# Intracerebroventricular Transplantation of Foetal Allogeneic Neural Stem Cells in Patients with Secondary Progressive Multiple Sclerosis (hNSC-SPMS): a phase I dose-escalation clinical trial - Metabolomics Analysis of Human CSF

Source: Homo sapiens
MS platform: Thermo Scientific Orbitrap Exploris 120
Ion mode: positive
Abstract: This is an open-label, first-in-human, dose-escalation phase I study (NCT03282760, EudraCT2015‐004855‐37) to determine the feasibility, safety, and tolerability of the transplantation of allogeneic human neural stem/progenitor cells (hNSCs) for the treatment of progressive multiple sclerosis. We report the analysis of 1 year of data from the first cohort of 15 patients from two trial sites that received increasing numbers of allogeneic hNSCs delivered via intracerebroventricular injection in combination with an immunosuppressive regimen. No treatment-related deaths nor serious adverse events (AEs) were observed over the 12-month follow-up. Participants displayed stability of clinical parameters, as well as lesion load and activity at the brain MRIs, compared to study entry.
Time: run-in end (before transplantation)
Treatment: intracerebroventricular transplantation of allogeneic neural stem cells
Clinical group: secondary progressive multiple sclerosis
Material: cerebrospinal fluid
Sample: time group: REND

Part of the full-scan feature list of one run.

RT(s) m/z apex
39 801.835 4.3e5
39 733.848 4.1e5
39 321.240 3.8e5
39 903.816 3.4e5
39 288.923 3.0e5
39 327.052 2.9e5
39 948.806 2.7e5
39 707.169 2.6e5
39 220.935 2.5e5
39 406.952 2.1e5
39 319.224 2.0e5
39 869.822 2.0e5
39 463.027 2.0e5
39 440.869 1.9e5
39 560.869 1.9e5
39 492.883 1.9e5
39 937.810 1.7e5
39 790.838 1.4e5
39 325.235 1.4e5
39 259.064 1.3e5
39 195.099 1.3e5
39 181.083 1.3e5
39 156.042 1.2e5
39 185.115 1.2e5
39 365.193 4.8e5
39 191.077 4.7e5
39 174.938 3.8e5
39 411.094 3.4e5
39 106.951 2.5e5
39 244.924 2.5e5
39 178.059 2.4e5
39 169.095 2.2e5
39 200.041 2.0e5
39 193.131 1.5e5
39 383.204 1.5e5
39 541.121 1.3e5
39 307.188 1.2e5
39 146.165 5.6e5
39 291.193 2.2e5
40 234.894 6.5e5
40 418.798 3.7e5
40 441.188 3.4e5
40 211.142 2.7e5
40 252.887 2.6e5
40 168.063 1.4e5
40 649.125 1.3e5
40 634.659 7.1e5
40 636.656 7.0e5
40 454.748 5.6e5
40 150.932 5.0e5
40 692.618 4.5e5
40 638.653 4.0e5
40 696.612 3.7e5
40 406.773 3.2e5
40 350.811 2.7e5
40 570.666 7.9e5
40 684.586 7.7e5
40 682.589 6.4e5
40 628.624 6.2e5
40 752.573 4.9e5
40 694.615 4.6e5
40 622.633 4.1e5
40 754.570 3.6e5
40 446.716 3.1e5
40 810.532 3.0e5
40 524.687 2.8e5
40 630.621 2.8e5
40 526.684 2.7e5
40 572.663 2.1e5
40 270.844 1.9e5
40 410.767 1.8e5
40 676.554 8.0e5
40 554.646 7.7e5
40 666.526 7.6e5
40 792.471 7.4e5
40 224.865 7.2e5
40 610.564 7.0e5
40 664.529 6.8e5
40 98.919 6.7e5
40 672.560 6.7e5
40 734.513 6.6e5
40 270.797 6.6e5
40 494.646 6.5e5
40 340.782 6.5e5
40 564.675 6.4e5
40 742.545 6.3e5
40 456.699 6.3e5
40 732.516 6.2e5
40 512.707 6.2e5
40 458.697 5.9e5
40 328.802 5.8e5
40 552.605 5.8e5
40 516.655 5.7e5
40 506.626 5.7e5
40 794.468 5.5e5
40 330.753 5.5e5
40 744.542 5.5e5
40 562.634 5.4e5
40 274.792 5.3e5
40 142.901 5.1e5
40 544.617 5.1e5
40 800.503 5.0e5
40 338.785 4.9e5
40 396.744 4.9e5
40 504.675 4.8e5
40 620.593 4.8e5
40 282.823 4.8e5
40 736.510 4.7e5
40 574.614 4.6e5
40 378.729 4.6e5
40 514.658 4.5e5
40 740.548 4.3e5
40 722.487 4.1e5
40 332.750 4.0e5
40 450.665 4.0e5
40 730.519 4.0e5
40 328.756 4.0e5
40 726.482 3.9e5
40 802.500 3.9e5
40 612.604 3.8e5
40 280.826 3.8e5
40 562.588 3.7e5
40 572.616 3.6e5
40 668.523 3.5e5
40 602.576 3.1e5
40 804.497 3.0e5
40 798.506 3.0e5
40 624.541 2.9e5
40 566.582 2.9e5
40 622.544 2.8e5
40 746.539 2.8e5
40 576.611 2.7e5
40 612.561 2.6e5
40 496.644 2.4e5
40 518.653 2.2e5
40 720.490 2.2e5
40 112.896 2.1e5
40 554.602 1.7e5
40 620.547 1.6e5
41 448.668 7.1e5
41 446.671 6.9e5
41 390.709 6.7e5
41 436.688 6.4e5
41 790.474 5.6e5
41 504.629 4.5e5
41 250.996 4.2e5
41 386.715 4.1e5
41 214.836 3.8e5
41 316.986 3.7e5
41 788.477 3.6e5
41 508.623 3.6e5
41 600.745 3.4e5
41 564.585 3.4e5
41 212.839 3.0e5
41 444.673 2.9e5
41 368.910 2.3e5
41 170.970 2.2e5
41 800.413 2.1e5
41 259.028 2.0e5
41 374.945 1.9e5
41 320.771 1.6e5
41 806.495 1.3e5
41 596.751 1.3e5
41 328.999 8.0e5
41 164.029 7.6e5
41 151.048 7.1e5
41 424.872 7.0e5
41 260.197 6.9e5
41 844.591 6.7e5
41 308.955 6.4e5
41 482.830 6.4e5
41 185.042 6.1e5
41 152.032 5.7e5
41 540.789 5.4e5
41 506.868 5.0e5
41 788.630 4.5e5
41 848.585 4.5e5
41 778.448 4.5e5
41 784.636 4.4e5
41 484.828 4.3e5
41 542.786 4.2e5
41 786.437 4.2e5
41 422.875 4.1e5
41 730.672 3.8e5
41 904.547 3.6e5
41 480.833 3.6e5
41 510.816 3.3e5
41 598.748 3.3e5
41 902.550 3.3e5
41 426.869 3.1e5
41 798.417 2.9e5
41 512.814 2.2e5
41 538.792 2.2e5
41 788.434 2.1e5
41 602.742 2.1e5
41 796.420 2.0e5
41 660.701 1.9e5
41 900.357 1.9e5
41 502.632 1.7e5
41 732.669 1.7e5
41 718.661 1.5e5
41 544.783 1.4e5
41 120.066 8.1e5
41 498.837 7.7e5
41 554.798 7.6e5
41 672.713 7.4e5
41 261.011 7.2e5
41 728.675 5.6e5
41 550.805 5.3e5
41 846.589 5.3e5
41 786.633 4.9e5
41 211.019 4.9e5
41 842.594 4.4e5
41 614.754 4.2e5
41 90.055 4.2e5
41 556.795 3.7e5
41 436.884 3.7e5
41 608.763 3.4e5
41 726.677 3.2e5
41 614.951 3.2e5
41 354.077 3.2e5
41 263.008 2.9e5
41 666.722 2.8e5
41 232.129 2.3e5
41 674.710 2.1e5
42 332.095 6.1e5
42 296.926 5.5e5
42 499.033 5.3e5
42 152.022 4.7e5
42 233.063 4.7e5
42 501.030 3.0e5
42 412.036 2.2e5
42 310.113 1.9e5
42 117.055 1.8e5
42 105.055 1.5e5
42 249.156 3.5e5
42 170.033 3.1e5
42 83.022 2.8e5
42 133.074 2.7e5
42 245.136 2.7e5
42 162.998 2.6e5
42 335.095 2.0e5
42 255.097 2.0e5
42 505.153 9.2e4
42 198.087 3.3e5
42 129.055 2.2e5
42 116.071 1.8e5
42 579.171 1.2e5
42 99.044 1.1e5
42 186.076 1.1e5
42 246.108 8.0e4
42 282.120 7.8e5
42 257.161 7.5e5
42 252.972 7.4e5
42 144.982 6.9e5
42 314.085 6.9e5
42 291.070 6.9e5
42 244.079 6.6e5
42 276.144 6.1e5
42 247.129 5.5e5
42 257.074 5.3e5
42 245.077 5.3e5
42 141.018 4.6e5
42 367.150 4.5e5
42 274.092 4.4e5
42 148.060 4.4e5
42 284.074 4.3e5
42 148.982 4.2e5
42 171.113 4.0e5
42 256.093 4.0e5
42 188.128 3.7e5
42 157.097 3.7e5
42 417.062 3.4e5
42 153.041 3.3e5
42 278.125 2.8e5
42 158.118 2.7e5
42 172.133 2.7e5
42 405.049 2.6e5
42 280.958 2.6e5
42 189.073 2.5e5
42 283.140 2.1e5
42 115.050 2.1e5
42 143.082 1.9e5
42 349.061 1.9e5
42 190.071 1.7e5
42 395.017 1.7e5
42 102.128 1.5e5
42 133.050 1.4e5
42 152.047 1.4e5
42 174.112 1.3e5
42 292.103 1.2e5
42 125.071 1.0e5
43 211.069 5.1e5
43 186.112 3.5e5
43 218.988 3.1e5
43 287.980 3.1e5
43 251.014 2.9e5
43 295.059 2.8e5
43 274.954 2.5e5
43 153.066 2.2e5
43 146.081 2.1e5
43 173.078 2.0e5
43 111.055 1.8e5
43 165.013 1.7e5
43 246.091 1.5e5
43 168.063 1.4e5
43 106.050 1.3e5
43 175.001 1.3e5
43 231.084 1.1e5
43 277.032 1.1e5
43 158.081 9.3e4
43 108.081 9.1e4
43 250.038 5.3e5
43 84.045 5.2e5
43 372.101 4.6e5
43 217.105 3.5e5
43 182.985 3.0e5
43 141.959 2.9e5
43 102.055 2.8e5
43 260.106 2.0e5
43 191.962 1.8e5
43 256.263 1.7e5
43 128.071 1.5e5
43 94.065 1.4e5
43 373.025 1.4e5
43 593.158 1.8e5
43 210.050 1.8e5
43 310.876 1.2e5
43 308.879 1.1e5
43 266.850 8.7e4
43 324.808 6.9e4
43 264.853 6.8e4
43 239.149 5.9e4
43 269.211 2.8e5
43 297.242 2.3e5
43 151.035 1.4e5
43 285.242 1.4e5
43 272.795 7.5e4
43 490.652 7.4e4
43 554.799 6.6e4
43 318.773 5.9e4
43 610.760 5.5e4
43 354.884 5.2e4
43 138.055 5.0e4
44 181.072 2.4e5
44 265.998 1.8e5
44 181.053 1.5e5
44 432.694 1.4e5
44 376.732 9.6e4
44 434.691 8.4e4
44 488.655 6.2e4
44 548.611 5.4e4
44 205.097 1.1e5
44 188.071 8.5e4
44 173.081 5.3e4
44 284.134 4.8e4
44 656.226 6.2e4
44 477.146 2.6e5
44 582.208 9.4e4
44 185.128 8.9e4
45 149.019 7.2e4
45 479.143 6.4e4
45 206.977 6.3e4
45 428.700 5.6e4
45 262.920 8.2e4
45 320.879 5.9e4
46 147.003 2.8e5
46 204.961 1.4e5
46 322.876 5.9e4
46 264.917 5.8e4
46 272.949 5.1e4
46 110.522 4.8e4
47 99.512 3.0e5
47 213.983 7.1e4
47 236.998 6.2e5
47 266.776 1.3e5
47 208.818 1.3e5
47 326.732 1.2e5
47 189.888 1.0e5
47 110.522 8.6e4
47 268.773 6.5e4
47 440.652 5.1e4
47 258.980 3.0e5
47 132.987 7.7e4
47 324.735 1.8e5
47 151.937 1.2e5
47 322.738 1.2e5
47 264.779 1.0e5
47 384.690 9.6e4
47 191.885 7.6e4
47 210.815 5.4e4
48 149.940 3.8e5
48 206.820 1.5e5
48 382.693 1.2e5
48 478.146 8.9e4
48 173.957 6.4e4
48 442.649 5.5e4
48 90.507 9.0e4
48 125.986 5.7e4
48 176.952 5.2e4
